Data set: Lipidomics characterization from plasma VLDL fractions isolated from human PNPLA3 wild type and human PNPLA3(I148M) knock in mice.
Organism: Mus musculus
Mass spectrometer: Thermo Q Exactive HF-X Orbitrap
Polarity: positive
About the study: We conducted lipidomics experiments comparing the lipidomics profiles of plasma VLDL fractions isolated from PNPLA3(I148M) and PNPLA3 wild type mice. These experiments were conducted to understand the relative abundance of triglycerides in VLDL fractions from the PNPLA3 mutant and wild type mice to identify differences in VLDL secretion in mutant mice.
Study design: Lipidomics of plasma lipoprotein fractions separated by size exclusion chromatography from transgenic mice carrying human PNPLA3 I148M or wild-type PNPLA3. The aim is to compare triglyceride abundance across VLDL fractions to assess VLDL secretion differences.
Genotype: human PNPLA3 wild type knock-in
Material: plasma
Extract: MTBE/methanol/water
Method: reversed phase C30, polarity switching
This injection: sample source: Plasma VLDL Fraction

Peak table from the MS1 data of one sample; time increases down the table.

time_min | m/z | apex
18.19 | 251.1254 | 1.2e5
18.21 | 265.1325 | 1.4e5
18.21 | 716.5522 | 1.2e5
18.21 | 329.1569 | 1.2e5
18.21 | 751.6331 | 1.1e5
18.22 | 665.5995 | 1.8e5
18.22 | 235.1915 | 1.3e5
18.22 | 541.4512 | 1.2e5
18.23 | 323.2190 | 1.5e5
18.23 | 293.2085 | 1.3e5
18.25 | 257.1360 | 1.9e5
18.25 | 341.1117 | 1.4e5
18.25 | 238.1661 | 1.2e5
18.26 | 390.2978 | 1.4e5
18.26 | 496.3849 | 1.4e5
18.26 | 368.3158 | 1.3e5
18.26 | 748.5212 | 1.3e5
18.26 | 364.3055 | 1.2e5
18.28 | 261.0658 | 3.1e5
18.28 | 605.5992 | 2.0e5
18.28 | 291.2537 | 1.3e5
18.28 | 285.1921 | 1.0e5
18.28 | 353.2296 | 9.5e4
18.29 | 240.1453 | 1.9e5
18.29 | 659.5140 | 1.5e5
18.29 | 248.1868 | 1.4e5
18.29 | 360.3236 | 1.4e5
18.29 | 409.3718 | 1.3e5
18.29 | 339.2140 | 1.2e5
18.29 | 961.8317 | 1.2e5
18.29 | 211.0927 | 1.2e5
18.29 | 557.4457 | 1.2e5
18.29 | 293.1969 | 1.1e5
18.29 | 757.6932 | 1.1e5
18.31 | 341.2299 | 1.3e5
18.31 | 321.2642 | 1.3e5
18.31 | 211.1440 | 1.1e5
18.31 | 354.2850 | 1.1e5
18.32 | 341.2661 | 3.7e5
18.32 | 221.1012 | 1.7e5
18.32 | 744.6730 | 1.5e5
18.32 | 240.1899 | 1.4e5
18.32 | 430.3641 | 1.3e5
18.32 | 1000.9035 | 1.1e5
18.34 | 533.5409 | 3.9e5
18.34 | 258.1561 | 1.5e5
18.34 | 726.6112 | 1.4e5
18.34 | 272.1856 | 1.2e5
18.34 | 1071.9399 | 1.1e5
18.34 | 483.2716 | 1.1e5
18.34 | 406.2930 | 1.0e5
18.34 | 497.4241 | 1.0e5
18.35 | 295.2241 | 1.2e5
18.35 | 295.1511 | 1.1e5
18.37 | 271.1764 | 1.3e5
18.38 | 453.3253 | 1.7e5
18.38 | 413.3238 | 1.3e5
18.38 | 261.2424 | 1.1e5
18.38 | 266.1382 | 9.8e4
18.40 | 425.2873 | 2.3e5
18.40 | 815.7013 | 1.8e5
18.40 | 321.2036 | 1.4e5
18.40 | 203.1503 | 1.3e5
18.41 | 337.2344 | 1.9e5
18.41 | 335.2191 | 1.3e5
18.41 | 513.4197 | 1.3e5
18.41 | 204.1240 | 1.2e5
18.42 | 265.1325 | 1.8e5
18.42 | 277.2021 | 1.5e5
18.42 | 279.1577 | 1.2e5
18.42 | 251.2230 | 1.1e5
18.44 | 209.1648 | 1.5e5
18.44 | 220.9345 | 1.3e5
18.44 | 201.1234 | 9.9e4
18.45 | 295.2127 | 1.6e5
18.45 | 668.6183 | 1.4e5
18.45 | 228.1168 | 1.2e5
18.45 | 267.1929 | 1.2e5
18.47 | 369.3502 | 1.5e5
18.47 | 366.1393 | 1.4e5
18.47 | 235.1916 | 1.3e5
18.47 | 211.1440 | 1.2e5
18.47 | 210.0985 | 1.2e5
18.47 | 329.1569 | 1.0e5
18.47 | 522.5077 | 9.6e4
18.48 | 286.2376 | 1.4e5
18.48 | 224.7843 | 1.3e5
18.48 | 353.2296 | 1.3e5
18.48 | 562.5755 | 1.2e5
18.50 | 1026.9313 | 3.3e5
18.50 | 1052.9464 | 1.9e5
18.50 | 215.1390 | 1.2e5
18.50 | 302.2337 | 1.0e5
18.51 | 1011.9178 | 2.3e5
18.51 | 343.1540 | 1.6e5
18.51 | 689.6438 | 1.2e5
18.51 | 264.1810 | 1.2e5
18.53 | 432.2806 | 1.6e5
18.53 | 814.7145 | 1.1e5
18.53 | 726.6116 | 1.1e5
18.53 | 218.1080 | 1.0e5
18.54 | 510.4033 | 1.5e5
18.54 | 785.6882 | 1.1e5
18.56 | 637.6250 | 1.3e5
18.57 | 228.1456 | 1.1e5
18.59 | 250.1297 | 1.2e5
18.59 | 535.5025 | 1.1e5
18.59 | 531.5253 | 1.0e5
18.60 | 335.9781 | 1.3e5
18.62 | 320.2559 | 1.4e5
18.62 | 364.3055 | 1.2e5
18.62 | 315.1224 | 1.1e5
18.62 | 406.2926 | 1.1e5
18.62 | 759.6740 | 1.1e5
18.63 | 329.1933 | 2.3e5
18.63 | 606.6017 | 1.2e5
18.63 | 557.4459 | 1.1e5
18.63 | 279.1439 | 1.0e5
18.63 | 273.1312 | 9.7e4
18.64 | 224.1501 | 1.7e5
18.64 | 496.3848 | 1.4e5
18.64 | 475.3937 | 1.2e5
18.64 | 281.2335 | 1.1e5
18.64 | 222.1713 | 1.0e5
18.66 | 766.7167 | 1.2e5
18.66 | 522.5077 | 1.1e5
18.66 | 319.2242 | 9.9e4
18.67 | 265.1324 | 1.5e5
18.67 | 240.1529 | 1.3e5
18.67 | 356.9095 | 1.1e5
18.67 | 407.3351 | 1.0e5
18.67 | 309.1674 | 1.0e5
18.67 | 274.2015 | 9.7e4
18.67 | 230.1750 | 9.5e4
18.69 | 1017.8941 | 1.6e5
18.69 | 262.1131 | 1.5e5
18.69 | 249.1461 | 1.2e5
18.69 | 216.1455 | 1.1e5
18.70 | 744.6728 | 1.5e5
18.72 | 222.1348 | 1.2e5
18.72 | 243.0194 | 1.2e5
18.73 | 272.1856 | 1.2e5
18.73 | 265.1773 | 9.6e4
18.75 | 497.4245 | 1.2e5
18.76 | 366.1395 | 1.2e5
18.76 | 251.1253 | 1.2e5
18.78 | 210.1795 | 1.8e5
18.78 | 740.5790 | 1.3e5
18.78 | 751.6330 | 1.0e5
18.79 | 365.1922 | 1.1e5
18.81 | 373.1832 | 1.3e5
18.81 | 703.5398 | 1.1e5
18.81 | 229.1912 | 1.1e5
18.82 | 302.2337 | 1.3e5
18.82 | 606.6019 | 1.2e5
18.82 | 349.2345 | 1.2e5
18.82 | 432.2383 | 1.1e5
18.82 | 301.1260 | 1.0e5
18.84 | 647.5597 | 1.5e5
18.84 | 281.2333 | 1.2e5
18.84 | 249.1331 | 1.0e5
18.85 | 353.1545 | 3.4e5
18.85 | 293.1721 | 1.7e5
18.85 | 642.6028 | 1.5e5
18.85 | 637.6248 | 1.5e5
18.85 | 672.5261 | 1.5e5
18.85 | 337.1604 | 1.4e5
18.85 | 321.2035 | 1.3e5
18.85 | 261.1961 | 1.3e5
18.85 | 270.1558 | 1.3e5
18.85 | 329.1568 | 1.2e5
18.85 | 218.1080 | 1.1e5
18.86 | 747.5236 | 1.8e5
18.86 | 217.1197 | 1.4e5
18.86 | 476.3067 | 1.1e5
18.88 | 364.3054 | 1.4e5
18.88 | 659.5139 | 1.3e5
18.88 | 270.1426 | 1.0e5
18.89 | 205.0748 | 2.4e5
18.89 | 230.2479 | 1.5e5
18.89 | 381.3404 | 1.2e5
18.89 | 466.3747 | 1.1e5
18.91 | 272.9696 | 1.6e5
18.91 | 510.4032 | 1.2e5
18.92 | 457.2772 | 2.3e5
18.92 | 212.1757 | 1.5e5
18.92 | 211.1440 | 1.4e5
18.92 | 271.1764 | 1.3e5
18.92 | 228.1169 | 1.0e5
18.94 | 385.2925 | 2.4e5
18.94 | 343.2456 | 1.3e5
18.94 | 264.1811 | 1.3e5
18.94 | 499.4036 | 1.2e5
18.94 | 210.0985 | 1.2e5
18.94 | 299.2192 | 1.2e5
18.94 | 279.1439 | 1.0e5
18.95 | 277.2020 | 1.5e5
18.95 | 240.1530 | 1.5e5
18.95 | 201.1234 | 1.3e5
18.95 | 661.6615 | 1.1e5
